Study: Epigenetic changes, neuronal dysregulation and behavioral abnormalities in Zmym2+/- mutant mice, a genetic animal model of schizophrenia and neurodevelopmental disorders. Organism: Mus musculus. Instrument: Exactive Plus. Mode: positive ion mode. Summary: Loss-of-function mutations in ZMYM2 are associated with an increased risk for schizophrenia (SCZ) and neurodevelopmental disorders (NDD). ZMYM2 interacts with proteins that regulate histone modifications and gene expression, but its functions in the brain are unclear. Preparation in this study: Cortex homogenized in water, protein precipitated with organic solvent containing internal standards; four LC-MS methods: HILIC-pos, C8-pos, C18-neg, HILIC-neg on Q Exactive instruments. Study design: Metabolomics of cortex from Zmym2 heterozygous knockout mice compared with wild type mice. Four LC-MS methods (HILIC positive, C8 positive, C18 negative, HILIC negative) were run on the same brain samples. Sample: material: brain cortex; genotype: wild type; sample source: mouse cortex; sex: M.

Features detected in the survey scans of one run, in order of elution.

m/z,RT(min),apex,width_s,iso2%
342.337,4.39,3.5e5,3,-
309.204,4.39,3.2e5,3,-
442.125,4.39,1.7e5,4,-
337.274,4.39,1.4e5,12,-
425.135,4.39,7.6e4,2,-
300.262,4.39,7.4e4,3,-
287.222,4.39,5.6e5,3,-
335.165,4.39,5.1e5,3,-
460.294,4.39,3.9e5,3,-
476.395,4.39,1.4e5,5,-
279.231,4.39,1.2e5,9,-
363.311,4.39,9.6e4,3,-
392.315,4.39,8.2e4,3,-
357.147,4.40,4.9e5,3,-
380.337,4.40,2.2e5,3,-
373.295,4.40,1.8e5,6,-
398.327,4.40,1.2e5,9,-
336.168,4.40,1.0e5,3,-
432.369,4.40,7.3e4,5,-
390.322,4.41,2.7e5,5,-
520.421,4.41,9.7e4,4,-
328.285,4.41,7.3e4,6,-
361.222,4.41,6.7e5,3,-
461.286,4.41,4.6e5,4,-
441.189,4.41,4.0e5,3,-
504.321,4.41,3.7e5,3,-
424.364,4.41,2.8e5,3,-
273.097,4.41,2.7e5,3,-
259.154,4.41,1.7e5,3,-
441.321,4.41,7.3e4,6,-
488.359,4.42,2.0e5,7,-
400.306,4.42,1.5e5,7,-
262.217,4.42,1.4e5,5,-
827.440,4.42,9.8e4,2,-
664.463,4.42,8.7e4,7,-
476.322,4.42,8.2e4,3,-
269.138,4.42,9.8e4,3,-
620.437,4.43,1.1e5,6,-
546.401,4.43,2.9e5,3,-
590.427,4.43,2.8e5,4,-
444.332,4.43,2.0e5,7,-
363.220,4.43,1.7e5,3,-
468.309,4.43,1.5e5,3,-
688.536,4.43,1.0e5,2,-
722.506,4.43,7.6e4,3,-
468.390,4.44,3.5e5,3,-
502.374,4.44,2.3e5,4,-
532.385,4.44,1.9e5,7,-
634.453,4.44,1.6e5,4,-
386.327,4.44,1.4e5,6,-
678.479,4.44,1.3e5,3,-
394.330,4.44,9.7e4,3,-
431.241,4.44,8.9e4,7,-
548.347,4.44,1.7e5,3,-
303.232,4.44,1.3e5,4,-
396.242,4.44,2.0e5,3,-
512.416,4.44,1.5e5,3,-
377.232,4.44,1.2e5,12,-
592.373,4.44,1.1e5,3,-
399.215,4.44,1.1e5,8,-
281.051,4.44,9.7e4,3,-
299.080,4.44,7.4e4,3,-
394.259,4.45,1.4e5,7,-
558.307,4.45,1.1e5,4,-
326.378,4.46,2.3e5,3,-
556.443,4.46,1.2e5,3,-
323.220,4.46,8.2e4,5,-
314.269,4.46,1.2e5,3,-
636.399,4.46,7.7e4,3,-
680.459,4.48,7.2e4,3,-
338.267,4.48,1.6e5,3,-
519.236,4.48,7.9e4,3,-
360.363,4.48,7.2e4,3,-
514.281,4.49,3.9e5,3,-
325.274,4.49,2.1e5,6,-
242.284,4.49,1.2e5,3,-
311.220,4.49,1.0e5,5,-
401.230,4.49,1.0e5,14,-
455.385,4.49,9.0e4,3,-
324.251,4.49,1.8e5,7,-
383.141,4.50,1.2e5,3,-
381.300,4.50,1.2e5,9,-
526.393,4.50,7.4e4,3,-
299.222,4.51,6.8e5,9,-
402.358,4.51,4.4e5,3,-
399.311,4.51,7.6e4,8,-
339.158,4.51,1.9e5,3,-
442.353,4.51,1.7e5,13,-
281.211,4.51,1.3e5,8,-
424.135,4.51,8.2e4,3,-
321.204,4.52,1.9e5,8,-
621.304,4.52,1.2e5,3,-
269.295,4.52,1.1e5,3,-
472.327,4.52,7.1e4,4,-
357.300,4.52,1.6e5,4,-
361.274,4.52,1.4e5,4,-
512.395,4.52,8.5e4,32,-
400.379,4.52,7.2e4,5,-
223.064,4.53,5.8e5,3,13
371.102,4.53,4.5e5,3,18
420.154,4.53,2.9e5,3,18
413.266,4.53,2.0e5,119,-
603.294,4.53,8.0e4,3,-
298.082,4.53,1.9e5,3,-
281.051,4.53,1.7e5,3,-
299.079,4.53,1.6e5,3,-
299.062,4.53,9.3e4,3,-
224.063,4.53,7.4e4,3,-
570.283,4.53,7.4e5,3,7
285.243,4.53,3.6e5,5,-
411.094,4.53,2.1e5,3,17
592.265,4.53,1.1e5,3,-
412.342,4.53,7.3e4,8,-
307.190,4.54,2.3e5,7,-
329.172,4.54,9.7e4,6,-
342.300,4.54,2.4e5,3,-
307.263,4.54,7.9e4,5,-
236.084,4.55,8.8e4,14,-
261.243,4.55,1.6e5,3,-
472.343,4.56,7.9e4,3,-
272.258,4.56,6.2e5,5,-
294.240,4.57,3.5e5,5,-
322.295,4.57,1.3e5,4,-
410.348,4.57,1.0e5,4,-
366.322,4.57,1.0e5,3,-
542.427,4.57,7.8e4,3,-
305.269,4.57,1.7e5,3,-
454.374,4.57,1.2e5,3,-
448.342,4.58,4.4e5,3,-
360.311,4.58,3.4e5,3,-
498.400,4.58,9.5e4,3,-
473.288,4.58,9.5e4,14,-
287.198,4.58,7.2e4,3,-
404.337,4.59,7.4e5,3,-
448.363,4.59,6.6e5,3,-
321.240,4.59,6.0e5,5,-
470.254,4.59,5.6e5,3,5
492.390,4.59,3.7e5,3,-
494.324,4.59,3.6e5,5,-
475.209,4.59,3.5e5,3,-
355.284,4.59,2.1e5,6,-
254.248,4.59,1.1e5,3,-
536.416,4.59,1.1e5,3,-
466.374,4.59,8.4e4,7,-
422.348,4.59,8.2e4,6,-
250.214,4.59,7.4e4,3,-
299.258,4.60,5.8e5,4,-
484.270,4.60,9.9e4,3,-
491.183,4.60,7.2e4,3,-
360.362,4.60,3.1e5,3,-
253.252,4.60,1.2e5,5,-
319.263,4.60,8.0e4,4,-
502.346,4.61,1.6e5,5,-
524.362,4.61,1.4e5,3,-
236.059,4.61,9.3e4,14,-
481.338,4.61,8.0e4,3,-
502.350,4.61,1.4e5,2,-
394.329,4.61,9.3e4,2,-
480.335,4.61,3.8e5,4,-
281.247,4.61,3.5e5,5,-
228.232,4.62,6.0e5,5,-
340.285,4.62,5.0e5,3,-
349.181,4.62,4.0e5,3,-
898.610,4.62,2.5e5,4,-
377.266,4.62,9.3e4,4,-
524.863,4.62,7.5e4,4,-
854.584,4.62,5.1e5,4,15
354.336,4.62,1.2e5,3,-
681.487,4.62,1.1e5,3,-
942.636,4.62,9.8e4,4,-
474.309,4.62,9.8e4,3,-
405.782,4.62,8.9e4,4,-
293.209,4.62,7.5e4,4,-
436.309,4.63,6.1e5,3,-
371.163,4.63,4.1e5,3,-
411.322,4.63,2.9e5,3,-
456.141,4.63,1.6e5,3,-
526.411,4.63,1.0e5,52,-
353.268,4.63,6.8e5,4,-
375.250,4.63,4.9e5,4,-
330.300,4.63,4.5e5,6,-
458.824,4.63,2.7e5,3,-
263.237,4.63,1.3e5,6,-
352.282,4.64,2.4e5,4,-
455.349,4.64,1.4e5,3,-
405.264,4.64,1.4e5,6,-
313.238,4.64,1.3e5,13,-
392.784,4.64,1.3e5,2,-
528.390,4.64,7.2e4,6,-
384.311,4.64,7.4e5,3,-
428.337,4.64,5.7e5,4,-
419.277,4.64,5.4e5,3,-
472.364,4.64,4.1e5,4,-
271.154,4.64,3.5e5,3,-
463.303,4.64,3.4e5,4,-
516.390,4.64,1.5e5,4,-
529.373,4.64,1.5e5,3,-
551.356,4.64,1.0e5,3,-
315.180,4.64,1.0e5,3,-
518.336,4.64,8.3e4,3,-
